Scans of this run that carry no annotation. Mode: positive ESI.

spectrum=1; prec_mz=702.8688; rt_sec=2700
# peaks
(226.951 100)
(430.912 76)
(566.896 60)
(460.030 46)
(676.088 45)
(532.348 44)
(318.967 43)
(434.284 42)
(133.088 41)
(559.523 40)
(700.034 40)
(513.339 38)
(700.458 38)
(498.904 37)
$$$$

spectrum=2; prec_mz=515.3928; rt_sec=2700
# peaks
(515.393 100)
(513.390 60)
(198.952 58)
(231.159 58)
(346.172 57)
(512.326 56)
(513.417 53)
(243.932 52)
(316.220 49)
(410.319 49)
(477.347 49)
(158.965 48)
(485.819 46)
(219.121 45)
$$$$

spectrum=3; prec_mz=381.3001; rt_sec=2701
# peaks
(381.300 100)
(107.968 19)
(343.130 17)
(197.982 17)
(51.055 14)
(209.050 14)
(226.155 14)
(255.218 14)
(311.116 14)
(171.069 13)
(366.200 13)
(247.092 12)
(379.262 12)
(255.084 11)
$$$$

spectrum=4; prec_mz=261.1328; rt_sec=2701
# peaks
(261.134 100)
(216.146 26)
(238.093 26)
(202.163 23)
(234.113 23)
(248.140 22)
(197.012 18)
(259.192 13)
$$$$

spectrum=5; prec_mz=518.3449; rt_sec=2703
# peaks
(516.385 100)
(381.298 89)
(515.360 88)
(158.964 84)
(382.293 84)
(515.385 79)
(218.977 69)
(518.348 54)
(516.349 50)
(271.119 48)
(226.966 47)
(100.108 43)
(327.290 43)
(271.857 42)
$$$$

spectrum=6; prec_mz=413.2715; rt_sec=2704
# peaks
(371.159 100)
(372.165 73)
(413.269 60)
(164.012 49)
(372.208 43)
(371.789 41)
(396.196 41)
(137.134 37)
(373.156 34)
(389.173 33)
(101.069 28)
(366.417 26)
(375.164 26)
(411.105 20)
$$$$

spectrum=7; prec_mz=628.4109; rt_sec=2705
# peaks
(628.413 100)
(422.948 34)
(598.397 33)
(313.298 31)
(218.918 30)
(626.316 30)
(211.241 28)
(625.087 27)
(626.378 26)
(105.071 26)
(351.190 25)
(261.114 25)
(322.211 24)
(340.354 23)
$$$$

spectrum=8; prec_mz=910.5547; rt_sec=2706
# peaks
(283.018 100)
(226.948 61)
(371.157 49)
(304.990 40)
(133.063 39)
(725.789 36)
(362.923 36)
(833.584 36)
(864.764 34)
(666.544 32)
(244.930 31)
(908.384 31)
(780.084 30)
(252.865 29)
$$$$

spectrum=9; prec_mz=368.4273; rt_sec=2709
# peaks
(368.426 100)
(147.120 47)
(325.332 47)
(366.200 45)
(366.291 37)
(366.318 37)
(139.135 34)
(201.075 34)
(234.229 34)
(164.828 33)
(277.904 33)
(299.072 33)
(351.413 32)
(249.109 31)
$$$$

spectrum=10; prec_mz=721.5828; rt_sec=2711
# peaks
(685.434 100)
(371.163 88)
(721.572 79)
(283.017 76)
(372.170 64)
(719.490 59)
(226.955 54)
(719.330 49)
(491.416 36)
(241.830 34)
(282.188 29)
(642.417 29)
(282.933 28)
(277.109 28)
$$$$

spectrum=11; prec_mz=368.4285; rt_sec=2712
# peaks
(368.426 100)
(351.309 46)
(267.272 43)
(109.099 42)
(348.366 38)
(273.259 36)
(147.115 35)
(201.160 34)
(243.004 33)
(234.223 28)
(366.367 28)
(263.081 26)
(301.212 26)
(357.705 26)
$$$$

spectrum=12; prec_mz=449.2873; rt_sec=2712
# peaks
(381.299 100)
(382.305 35)
(447.281 21)
(224.903 15)
(160.078 15)
(188.109 13)
(447.305 13)
(329.240 13)
(74.052 13)
(446.787 12)
(90.981 12)
(175.174 12)
(279.142 12)
(242.923 11)
$$$$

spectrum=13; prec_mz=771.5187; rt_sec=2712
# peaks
(195.003 100)
(146.114 71)
(769.557 62)
(133.093 49)
(769.349 45)
(274.210 42)
(459.309 41)
(120.969 41)
(462.520 41)
(631.484 40)
(158.966 39)
(337.278 39)
(683.613 39)
(405.190 38)
$$$$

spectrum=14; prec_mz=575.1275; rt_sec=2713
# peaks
(573.426 100)
(371.162 60)
(440.148 59)
(205.083 40)
(243.010 35)
(507.142 34)
(507.174 34)
(515.287 28)
(321.152 27)
(322.282 27)
(263.232 26)
(441.158 26)
(573.518 25)
(372.171 25)
$$$$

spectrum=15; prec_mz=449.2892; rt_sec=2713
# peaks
(381.301 100)
(447.379 46)
(447.297 37)
(349.280 31)
(449.288 22)
(253.789 20)
(173.806 18)
(257.727 18)
(329.247 18)
(243.938 17)
(403.290 17)
(242.932 16)
(382.302 16)
(383.208 16)
$$$$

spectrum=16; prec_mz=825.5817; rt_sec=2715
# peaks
(823.534 100)
(226.953 55)
(659.998 50)
(822.530 50)
(764.591 49)
(823.677 48)
(435.263 47)
(527.431 46)
(742.181 42)
(765.614 42)
(174.102 41)
(159.141 40)
(349.158 39)
(357.164 38)
$$$$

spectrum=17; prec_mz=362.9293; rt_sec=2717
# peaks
(226.949 100)
(158.965 46)
(360.175 37)
(361.244 34)
(360.366 28)
(361.355 26)
(129.984 25)
(206.047 25)
(361.283 25)
(243.025 21)
(320.208 21)
(361.147 20)
(54.081 17)
(295.112 15)
$$$$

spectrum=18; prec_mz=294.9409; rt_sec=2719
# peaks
(226.949 100)
(158.964 48)
(257.258 35)
(86.023 30)
(293.127 29)
(90.979 27)
(293.205 26)
(137.094 23)
(271.132 19)
(227.965 18)
(282.315 18)
(259.772 17)
(72.928 17)
(160.861 16)
$$$$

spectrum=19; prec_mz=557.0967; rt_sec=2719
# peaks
(555.371 100)
(488.411 66)
(557.091 58)
(198.974 56)
(519.019 54)
(554.371 54)
(353.063 53)
(462.777 52)
(525.336 50)
(197.982 48)
(555.442 47)
(312.243 46)
(553.395 46)
(553.887 45)
$$$$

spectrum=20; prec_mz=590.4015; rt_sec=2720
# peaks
(588.412 100)
(587.411 57)
(590.395 46)
(587.498 40)
(147.120 30)
(221.081 29)
(508.130 28)
(381.719 26)
(478.331 26)
(588.549 26)
(129.988 26)
(573.484 26)
(587.461 25)
(220.203 24)
$$$$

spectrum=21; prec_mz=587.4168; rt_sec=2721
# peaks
(587.410 100)
(585.490 52)
(585.525 39)
(585.382 38)
(584.386 27)
(321.241 24)
(345.178 23)
(315.242 22)
(371.150 22)
(343.159 22)
(584.895 22)
(157.103 21)
(455.133 21)
(251.157 19)
$$$$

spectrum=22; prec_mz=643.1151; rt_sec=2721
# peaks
(371.164 100)
(641.452 79)
(606.899 43)
(606.401 37)
(507.142 36)
(509.808 31)
(240.962 27)
(640.040 26)
(473.363 26)
(226.950 25)
(640.935 24)
(427.234 23)
(535.313 23)
(640.402 23)
$$$$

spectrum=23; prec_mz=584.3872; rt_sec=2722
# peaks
(584.383 100)
(582.388 45)
(195.077 38)
(461.849 36)
(548.350 35)
(581.419 35)
(582.466 35)
(404.294 33)
(581.898 33)
(314.871 32)
(327.233 32)
(446.884 32)
(315.224 32)
(581.360 32)
$$$$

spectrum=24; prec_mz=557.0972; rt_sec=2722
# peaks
(554.870 100)
(555.428 94)
(557.096 74)
(521.338 69)
(554.375 67)
(381.303 62)
(490.425 60)
(501.445 60)
(425.132 59)
(428.312 56)
(512.866 55)
(489.408 54)
(392.918 52)
(553.856 52)
$$$$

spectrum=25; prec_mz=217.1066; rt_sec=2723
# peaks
(217.107 100)
(133.088 36)
(215.148 31)
(160.106 30)
(164.150 27)
(134.061 25)
(158.963 21)
(202.168 18)
$$$$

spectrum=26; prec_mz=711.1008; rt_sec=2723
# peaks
(371.163 100)
(708.491 75)
(439.172 66)
(507.138 62)
(322.222 55)
(707.468 52)
(613.476 51)
(395.239 45)
(555.658 44)
(645.117 44)
(656.676 44)
(707.342 44)
(495.278 42)
(215.150 41)
$$$$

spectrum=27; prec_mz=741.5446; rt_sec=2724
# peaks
(741.552 100)
(739.523 34)
(226.949 29)
(279.023 29)
(348.969 25)
(184.069 24)
(469.927 23)
(698.457 23)
(740.021 23)
(203.160 22)
(345.152 22)
(737.907 21)
(739.472 21)
(286.993 21)
$$$$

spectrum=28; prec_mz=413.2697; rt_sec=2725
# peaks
(371.163 100)
(413.267 58)
(372.168 30)
(411.309 16)
(404.262 11)
(193.940 11)
(277.212 11)
(371.982 11)
(411.238 10)
(298.986 10)
(362.151 10)
(99.094 10)
(411.170 10)
(243.016 9)
$$$$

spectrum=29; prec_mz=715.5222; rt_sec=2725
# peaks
(647.566 100)
(715.513 83)
(713.512 69)
(371.160 56)
(555.373 52)
(530.098 50)
(267.835 46)
(283.024 45)
(713.062 44)
(713.295 44)
(379.744 41)
(373.745 40)
(472.796 40)
(648.469 40)
$$$$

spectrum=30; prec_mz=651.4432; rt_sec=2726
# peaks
(651.437 100)
(648.440 52)
(649.448 42)
(445.265 41)
(264.279 39)
(310.191 35)
(460.298 32)
(329.970 31)
(649.463 30)
(146.118 28)
(647.543 26)
(584.386 25)
(120.835 25)
(286.108 25)
$$$$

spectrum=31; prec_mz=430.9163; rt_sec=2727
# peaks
(226.950 100)
(158.964 56)
(169.053 22)
(294.942 21)
(185.061 20)
(177.083 19)
(91.974 19)
(172.121 18)
(142.936 17)
(371.155 16)
(210.984 16)
(312.310 16)
(226.987 14)
(295.103 14)
$$$$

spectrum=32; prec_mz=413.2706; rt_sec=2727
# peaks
(371.164 100)
(413.270 44)
(184.075 28)
(389.174 27)
(373.184 24)
(171.975 24)
(410.323 24)
(138.110 23)
(411.308 23)
(411.218 22)
(405.651 21)
(192.113 19)
(229.120 19)
(411.275 19)
$$$$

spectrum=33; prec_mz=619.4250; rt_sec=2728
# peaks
(616.464 100)
(617.475 84)
(371.177 72)
(322.223 68)
(254.808 64)
(311.204 60)
(617.266 60)
(307.186 59)
(552.181 58)
(584.388 58)
(252.268 57)
(325.218 57)
(584.857 56)
(585.381 53)
$$$$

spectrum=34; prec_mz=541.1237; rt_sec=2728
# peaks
(541.121 100)
(371.164 30)
(539.414 30)
(129.991 23)
(188.112 21)
(420.980 19)
(141.092 18)
(231.214 18)
(539.347 18)
(289.932 17)
(299.258 17)
(287.118 16)
(510.415 15)
(268.957 15)
$$$$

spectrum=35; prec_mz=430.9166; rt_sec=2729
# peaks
(226.952 100)
(243.128 45)
(428.724 43)
(371.157 42)
(210.098 38)
(364.289 37)
(395.354 35)
(428.304 35)
(161.018 34)
(215.112 34)
(196.089 33)
(225.106 32)
(169.069 30)
(227.962 30)
$$$$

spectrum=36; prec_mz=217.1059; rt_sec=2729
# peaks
(217.105 100)
(159.091 21)
(150.978 17)
(169.084 11)
(200.929 8)
$$$$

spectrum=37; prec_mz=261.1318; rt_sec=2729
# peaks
(261.132 100)
(259.111 31)
(237.026 30)
(255.294 30)
(248.147 18)
(259.067 17)
(259.141 15)
(226.256 15)
(115.030 14)
(246.083 14)
(144.883 13)
(239.809 8)
(148.818 5)
(259.179 4)
$$$$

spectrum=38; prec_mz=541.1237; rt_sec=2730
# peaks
(541.120 100)
(497.390 21)
(371.161 15)
(539.395 13)
(306.141 13)
(351.727 13)
(205.117 12)
(275.189 12)
(539.171 12)
(521.446 11)
(227.032 11)
(473.298 11)
(407.319 10)
(349.195 10)
$$$$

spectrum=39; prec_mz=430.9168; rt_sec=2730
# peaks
(226.951 100)
(179.146 36)
(158.966 30)
(229.996 30)
(429.311 28)
(294.938 26)
(307.199 25)
(363.260 25)
(363.287 25)
(204.141 24)
(216.146 24)
(311.299 22)
(429.342 22)
(228.993 20)
$$$$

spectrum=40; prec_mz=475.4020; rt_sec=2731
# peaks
(258.185 100)
(475.398 46)
(259.187 40)
(407.308 27)
(408.318 23)
(121.014 21)
(158.963 21)
(137.013 21)
(164.992 21)
(473.111 21)
(147.192 20)
(228.142 19)
(391.303 19)
(172.106 19)
$$$$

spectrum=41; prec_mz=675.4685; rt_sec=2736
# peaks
(675.467 100)
(153.055 32)
(469.919 27)
(673.451 25)
(273.703 23)
(217.188 22)
(403.271 21)
(474.958 21)
(613.437 21)
(672.427 21)
(588.176 19)
(672.520 19)
(226.945 19)
(308.201 19)
$$$$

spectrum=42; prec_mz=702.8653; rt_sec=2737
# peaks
(430.909 100)
(226.953 86)
(158.966 48)
(231.156 37)
(446.901 37)
(251.189 35)
(439.340 34)
(350.233 34)
(700.484 32)
(242.152 30)
(498.898 30)
(615.400 29)
(430.963 29)
(699.698 28)
$$$$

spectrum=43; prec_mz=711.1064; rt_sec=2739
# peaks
(371.163 100)
(521.342 37)
(226.948 36)
(242.933 36)
(508.153 36)
(344.905 31)
(507.138 31)
(686.118 30)
(135.120 29)
(283.021 25)
(707.332 25)
(708.447 24)
(216.149 24)
(439.147 24)
$$$$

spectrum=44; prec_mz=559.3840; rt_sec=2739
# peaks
(557.096 100)
(557.430 87)
(559.391 54)
(526.322 52)
(171.113 51)
(492.131 48)
(521.388 48)
(192.072 44)
(294.113 44)
(556.864 44)
(372.162 42)
(523.420 42)
(557.362 41)
(328.238 40)
$$$$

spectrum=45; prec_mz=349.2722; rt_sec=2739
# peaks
(125.023 100)
(90.933 89)
(285.143 89)
(207.105 85)
(296.207 73)
(347.250 73)
(347.202 64)
(309.326 58)
(242.220 56)
(237.112 53)
(349.272 45)
(254.319 25)
$$$$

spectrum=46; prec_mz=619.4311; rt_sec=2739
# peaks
(584.380 100)
(617.424 93)
(584.894 75)
(617.382 68)
(585.892 63)
(619.439 62)
(460.303 61)
(617.490 56)
(254.288 53)
(380.263 52)
(522.297 52)
(122.098 48)
(457.206 48)
(511.246 47)
$$$$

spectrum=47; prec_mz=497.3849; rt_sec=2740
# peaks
(226.953 100)
(497.380 96)
(475.405 60)
(146.114 46)
(424.300 30)
(493.787 30)
(137.008 29)
(429.325 29)
(455.135 26)
(279.226 26)
(365.656 26)
(121.015 25)
(136.042 25)
(285.025 25)
$$$$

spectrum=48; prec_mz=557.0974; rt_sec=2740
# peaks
(557.091 100)
(555.360 63)
(390.980 47)
(554.854 46)
(463.205 43)
(183.099 42)
(216.969 42)
(478.570 42)
(555.413 42)
(250.253 39)
(492.378 39)
(215.074 38)
(216.925 38)
(554.445 38)
$$$$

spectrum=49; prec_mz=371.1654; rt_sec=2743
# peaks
(371.163 100)
(369.424 12)
(301.208 8)
(369.304 7)
(108.088 7)
(275.202 7)
(324.328 6)
(265.804 6)
(175.151 6)
(99.889 6)
(369.182 6)
(98.110 5)
(190.781 5)
(330.190 5)
$$$$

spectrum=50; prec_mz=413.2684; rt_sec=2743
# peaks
(371.164 100)
(413.265 76)
(413.273 53)
(372.155 27)
(406.224 16)
(309.252 16)
(276.973 16)
(389.165 14)
(372.211 14)
(385.111 14)
(373.154 13)
(343.144 12)
(376.900 12)
(411.317 12)
$$$$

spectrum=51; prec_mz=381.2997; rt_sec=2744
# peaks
(106.953 100)
(159.118 87)
(174.938 87)
(163.140 85)
(243.935 85)
(261.145 79)
(311.326 65)
(313.172 62)
(379.352 60)
(249.140 52)
(263.982 52)
(193.989 40)
$$$$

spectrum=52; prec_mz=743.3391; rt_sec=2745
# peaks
(286.991 100)
(741.534 82)
(743.335 48)
(226.956 46)
(741.466 30)
(323.383 29)
(739.455 26)
(581.278 26)
(577.419 26)
(598.358 26)
(558.865 24)
(671.436 24)
(741.823 24)
(288.025 24)
$$$$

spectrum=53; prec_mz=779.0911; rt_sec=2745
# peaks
(439.143 100)
(184.080 87)
(777.577 76)
(711.098 61)
(643.108 58)
(146.124 54)
(775.356 52)
(775.856 51)
(378.160 48)
(306.872 46)
(226.795 44)
(371.160 43)
(267.268 43)
(226.949 41)
$$$$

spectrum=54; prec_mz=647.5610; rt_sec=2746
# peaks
(359.815 100)
(644.575 97)
(562.119 96)
(645.484 81)
(264.263 74)
(313.887 71)
(401.934 71)
(251.154 69)
(547.419 69)
(645.536 69)
(376.889 68)
(489.778 68)
(371.171 63)
(645.396 63)
$$$$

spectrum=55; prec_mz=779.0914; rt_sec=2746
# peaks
(439.154 100)
(371.163 62)
(618.507 52)
(265.007 46)
(230.939 44)
(158.968 41)
(261.130 41)
(420.865 40)
(776.364 40)
(647.555 37)
(343.145 34)
(642.947 34)
(407.200 33)
(430.855 33)
$$$$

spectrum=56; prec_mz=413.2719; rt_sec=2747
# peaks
(371.162 100)
(372.166 64)
(341.217 20)
(389.240 20)
(411.314 19)
(175.114 18)
(389.178 18)
(301.143 18)
(373.158 17)
(410.263 17)
(345.241 17)
(137.008 16)
(374.160 16)
(381.214 16)
$$$$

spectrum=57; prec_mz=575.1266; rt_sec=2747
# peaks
(371.164 100)
(507.141 62)
(573.413 55)
(372.165 51)
(440.150 50)
(439.153 40)
(540.355 40)
(145.088 26)
(205.079 25)
(572.343 23)
(467.306 23)
(573.397 23)
(573.297 21)
(229.071 21)
$$$$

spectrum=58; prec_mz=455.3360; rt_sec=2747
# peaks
(455.331 100)
(288.832 34)
(218.871 32)
(386.189 32)
(189.000 31)
(341.235 31)
(304.872 30)
(372.147 27)
(178.125 26)
(184.888 24)
(371.163 24)
(452.806 23)
(397.401 22)
(361.107 21)
$$$$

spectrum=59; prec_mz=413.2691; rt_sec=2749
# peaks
(371.161 100)
(372.164 51)
(413.269 34)
(373.162 21)
(205.012 17)
(171.001 14)
(411.254 14)
(325.318 13)
(207.133 13)
(153.073 13)
(372.212 13)
(411.317 12)
(116.052 12)
(165.163 12)
$$$$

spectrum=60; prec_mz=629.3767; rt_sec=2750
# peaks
(383.314 100)
(344.901 98)
(629.379 98)
(149.129 90)
(497.405 90)
(626.546 88)
(562.853 85)
(244.162 83)
(248.172 83)
(454.955 77)
(625.601 77)
(418.299 73)
(490.412 73)
(313.309 72)
$$$$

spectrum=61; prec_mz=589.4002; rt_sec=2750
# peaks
(587.414 100)
(587.546 86)
(385.182 59)
(587.635 54)
(385.279 53)
(554.871 45)
(269.018 44)
(221.078 43)
(331.192 40)
(371.142 39)
(256.013 37)
(333.200 36)
(238.124 35)
(586.450 33)
$$$$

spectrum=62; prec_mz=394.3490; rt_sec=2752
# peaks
(394.345 100)
(379.309 48)
(226.957 34)
(391.280 33)
(179.034 32)
(392.142 32)
(134.102 31)
(129.982 30)
(367.179 30)
(387.672 28)
(392.311 28)
(319.312 27)
(185.123 25)
(325.202 25)
$$$$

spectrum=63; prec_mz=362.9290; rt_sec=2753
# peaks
(226.949 100)
(360.318 22)
(361.145 15)
(360.801 14)
(225.076 14)
(158.963 13)
(227.959 13)
(295.133 13)
(279.020 12)
(342.191 11)
(361.359 11)
(235.766 10)
(361.281 10)
(360.197 9)
$$$$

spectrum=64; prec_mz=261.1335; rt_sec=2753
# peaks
(261.133 100)
(259.157 27)
(246.099 19)
(198.058 13)
$$$$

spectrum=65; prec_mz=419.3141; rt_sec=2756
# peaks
(419.313 100)
(342.847 34)
(275.219 28)
(321.152 26)
(349.325 26)
(381.269 25)
(174.933 22)
(285.156 21)
(348.300 21)
(417.283 19)
(414.986 12)
(349.192 11)
$$$$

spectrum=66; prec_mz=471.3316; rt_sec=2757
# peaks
(471.329 100)
(265.961 58)
(155.018 42)
(239.125 41)
(327.176 41)
(469.787 39)
(269.955 37)
(174.100 36)
(469.300 34)
(147.024 33)
(197.977 33)
(469.397 33)
(172.124 33)
(153.001 32)
$$$$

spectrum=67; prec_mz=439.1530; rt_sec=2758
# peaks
(371.163 100)
(437.234 16)
(439.148 14)
(372.165 13)
(372.200 10)
(372.242 9)
(179.095 9)
(437.349 8)
(373.154 8)
(417.042 8)
(268.979 7)
(399.191 7)
(228.990 7)
(244.009 6)
$$$$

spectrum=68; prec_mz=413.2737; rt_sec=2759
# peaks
(371.163 100)
(411.311 38)
(342.265 26)
(116.067 24)
(203.035 23)
(146.809 21)
(373.810 18)
(372.203 17)
(284.260 16)
(372.170 15)
(223.117 14)
(374.156 13)
(389.193 13)
(411.089 13)
$$$$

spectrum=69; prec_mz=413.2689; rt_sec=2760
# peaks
(371.162 100)
(372.157 25)
(174.016 15)
(92.088 13)
(137.962 12)
(146.128 11)
(258.862 11)
(368.865 10)
(389.185 10)
(411.313 10)
(411.356 9)
(208.912 9)
(387.899 9)
(373.166 8)
$$$$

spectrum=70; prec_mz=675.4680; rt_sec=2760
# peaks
(342.714 100)
(512.213 94)
(226.963 83)
(651.447 80)
(467.805 78)
(672.662 78)
(438.777 75)
(673.500 75)
(605.493 74)
(629.077 72)
(371.159 71)
(507.448 71)
(635.263 69)
(209.176 68)
$$$$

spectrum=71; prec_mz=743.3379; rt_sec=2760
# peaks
(286.991 100)
(740.627 38)
(430.914 35)
(743.334 33)
(605.891 33)
(296.851 29)
(741.549 29)
(359.151 25)
(415.971 25)
(478.160 25)
(465.228 24)
(248.159 24)
(262.223 23)
(444.251 23)
$$$$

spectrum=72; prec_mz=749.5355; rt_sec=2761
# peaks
(749.533 100)
(682.102 71)
(685.420 52)
(711.703 52)
(411.098 48)
(591.441 48)
(747.371 46)
(195.008 44)
(448.399 44)
(307.210 42)
(455.953 42)
(195.093 41)
(215.127 41)
(285.032 41)
$$$$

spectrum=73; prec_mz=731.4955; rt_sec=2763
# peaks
(686.436 100)
(122.098 55)
(229.147 43)
(688.436 42)
(731.501 40)
(685.503 36)
(335.699 35)
(331.214 34)
(431.252 33)
(169.051 32)
(282.282 32)
(717.509 31)
(579.564 30)
(445.939 28)
$$$$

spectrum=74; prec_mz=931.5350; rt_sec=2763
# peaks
(931.533 100)
(286.993 70)
(929.522 47)
(929.472 44)
(349.214 41)
(304.999 36)
(455.138 36)
(551.448 36)
(437.179 34)
(504.863 34)
(650.656 33)
(927.716 31)
(804.449 30)
(265.967 30)
$$$$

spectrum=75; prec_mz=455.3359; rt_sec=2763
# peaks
(455.331 100)
(371.171 51)
(387.175 37)
(149.018 32)
(413.261 32)
(387.134 31)
(287.084 29)
(360.151 28)
(453.332 28)
(242.016 26)
(265.960 25)
(415.136 25)
(355.093 22)
(387.281 22)
$$$$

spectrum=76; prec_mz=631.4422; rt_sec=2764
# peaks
(631.441 100)
(226.954 97)
(629.379 76)
(362.929 72)
(629.425 55)
(90.981 37)
(181.025 34)
(616.397 34)
(629.547 33)
(135.000 32)
(158.964 32)
(363.924 30)
(628.754 30)
(629.598 30)
$$$$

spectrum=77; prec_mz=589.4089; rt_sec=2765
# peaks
(587.412 100)
(589.414 19)
(587.543 16)
(587.346 15)
(502.256 14)
(149.129 14)
(549.953 14)
(586.447 14)
(587.486 12)
(586.739 12)
(521.161 12)
(187.145 11)
(265.169 11)
(507.149 11)
$$$$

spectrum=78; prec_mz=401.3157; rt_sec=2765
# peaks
(399.213 100)
(399.317 69)
(47.954 53)
(392.327 53)
(121.078 52)
(305.139 50)
(268.089 49)
(100.018 46)
(85.006 43)
(229.882 43)
(311.292 37)
(256.060 31)
(265.961 30)
(399.140 25)
$$$$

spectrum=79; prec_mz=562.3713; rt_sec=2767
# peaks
(562.367 100)
(559.379 75)
(559.398 44)
(226.956 40)
(343.278 35)
(559.505 33)
(560.389 32)
(497.385 31)
(392.343 30)
(430.904 26)
(158.966 24)
(221.031 22)
(439.365 22)
(225.109 21)
$$$$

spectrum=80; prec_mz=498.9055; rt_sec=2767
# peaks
(226.953 100)
(496.336 98)
(362.935 85)
(497.344 61)
(294.936 56)
(483.416 56)
(496.831 54)
(430.928 49)
(497.383 46)
(133.084 34)
(139.006 34)
(496.491 33)
(216.143 31)
(235.129 30)
$$$$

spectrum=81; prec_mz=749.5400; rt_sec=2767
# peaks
(749.532 100)
(747.512 45)
(321.859 40)
(577.507 34)
(732.999 31)
(151.154 31)
(733.403 28)
(746.625 28)
(577.803 27)
(583.847 27)
(184.075 26)
(450.959 26)
(540.341 26)
(423.293 25)
$$$$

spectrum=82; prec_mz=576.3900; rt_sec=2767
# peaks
(371.161 100)
(573.425 44)
(439.148 42)
(507.137 39)
(373.737 27)
(509.147 27)
(573.392 27)
(371.073 27)
(372.165 26)
(572.903 24)
(143.083 24)
(389.164 23)
(529.348 22)
(207.864 21)
$$$$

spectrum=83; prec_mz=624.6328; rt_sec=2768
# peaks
(624.627 100)
(622.669 82)
(622.428 71)
(340.358 67)
(311.291 64)
(158.071 42)
(219.796 41)
(620.899 41)
(518.825 39)
(579.473 37)
(555.284 36)
(579.995 35)
(339.137 35)
(437.287 34)
$$$$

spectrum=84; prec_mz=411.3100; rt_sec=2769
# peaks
(371.162 100)
(411.309 30)
(389.184 20)
(184.072 18)
(372.162 18)
(409.324 15)
(134.045 14)
(123.096 10)
(347.024 10)
(237.145 9)
(373.152 9)
(408.339 8)
(286.774 8)
(319.319 7)
$$$$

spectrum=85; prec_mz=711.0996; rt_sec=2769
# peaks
(371.169 100)
(575.114 78)
(507.145 75)
(372.169 64)
(647.564 58)
(226.949 55)
(454.492 45)
(711.104 42)
(707.337 41)
(707.744 40)
(707.802 40)
(469.799 39)
(642.442 39)
(707.949 38)
$$$$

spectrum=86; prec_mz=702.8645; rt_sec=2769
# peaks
(430.915 100)
(226.953 98)
(333.723 66)
(498.901 63)
(158.962 56)
(291.750 45)
(372.168 44)
(369.255 43)
(294.928 43)
(351.238 43)
(307.158 42)
(116.077 41)
(395.916 41)
(699.422 41)
$$$$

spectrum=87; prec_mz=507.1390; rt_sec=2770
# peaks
(439.146 100)
(371.163 66)
(440.153 27)
(301.215 22)
(505.339 22)
(298.165 21)
(189.019 20)
(139.039 18)
(390.166 18)
(441.141 18)
(490.420 18)
(383.263 17)
(121.102 16)
(387.249 16)
$$$$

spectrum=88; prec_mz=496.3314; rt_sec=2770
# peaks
(496.329 100)
(226.953 96)
(158.960 48)
(362.927 48)
(294.939 37)
(454.374 32)
(146.114 30)
(205.137 28)
(493.354 28)
(233.091 27)
(493.853 25)
(476.427 25)
(453.379 23)
(61.937 23)
$$$$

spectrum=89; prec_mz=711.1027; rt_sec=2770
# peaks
(371.163 100)
(507.137 31)
(575.118 30)
(709.498 27)
(647.551 26)
(380.240 24)
(439.148 22)
(257.150 21)
(302.183 20)
(359.276 19)
(389.181 19)
(399.263 19)
(429.267 19)
(599.619 19)
$$$$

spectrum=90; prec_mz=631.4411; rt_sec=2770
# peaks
(631.435 100)
(430.908 82)
(629.373 58)
(628.409 39)
(362.938 32)
(193.145 31)
(158.963 30)
(255.154 27)
(628.740 27)
(227.032 26)
(578.941 26)
(597.385 26)
(498.897 25)
(320.165 25)
$$$$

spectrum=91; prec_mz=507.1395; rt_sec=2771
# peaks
(371.161 100)
(439.153 52)
(372.168 39)
(440.156 28)
(373.159 24)
(505.348 18)
(505.430 16)
(507.134 13)
(368.133 12)
(285.146 12)
(129.992 11)
(505.091 11)
(389.170 11)
(497.525 10)
$$$$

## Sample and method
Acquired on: maXis
Sample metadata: run type: medium control; dose: 2 mg per 100 uL; material: plant feed
Title: Autism MIA mouse model 20140808
Accession: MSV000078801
